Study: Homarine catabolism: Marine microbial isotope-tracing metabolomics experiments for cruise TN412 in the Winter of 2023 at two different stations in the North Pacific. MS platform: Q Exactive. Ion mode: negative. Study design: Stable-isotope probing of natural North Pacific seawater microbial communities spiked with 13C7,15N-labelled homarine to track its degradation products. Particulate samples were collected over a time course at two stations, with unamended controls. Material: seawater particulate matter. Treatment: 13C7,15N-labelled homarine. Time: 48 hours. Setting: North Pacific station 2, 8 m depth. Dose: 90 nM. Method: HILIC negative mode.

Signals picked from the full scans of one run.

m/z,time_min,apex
200.986,14.91,7.9e4
203.057,14.91,5.1e4
61.036,14.93,1.2e5
176.932,14.93,1.2e5
98.024,14.95,3.7e5
99.019,14.95,2.6e5
84.019,14.95,1.9e5
139.050,14.95,1.5e5
138.030,14.95,1.4e5
114.019,14.95,1.3e5
157.123,14.95,1.0e5
160.062,14.96,1.4e5
119.024,14.98,3.6e5
189.078,15.02,3.8e5
75.008,15.02,3.4e5
187.062,15.02,3.2e5
434.814,15.07,3.4e5
93.033,15.11,4.2e5
100.959,15.11,3.5e5
96.870,15.14,3.5e5
87.044,15.14,2.7e5
115.075,15.17,3.1e5
74.024,15.19,4.0e5
216.903,15.20,2.2e5
73.028,15.25,3.2e5
61.036,15.25,1.6e5
189.078,15.28,4.0e5
125.035,15.28,3.9e5
190.073,15.28,3.3e5
152.046,15.28,3.1e5
173.083,15.28,3.0e5
92.032,15.28,2.8e5
164.046,15.28,2.7e5
160.062,15.28,2.7e5
150.030,15.28,2.3e5
216.089,15.28,1.7e5
165.078,15.28,1.6e5
84.008,15.28,1.3e5
103.998,15.30,4.0e5
61.115,15.30,3.0e5
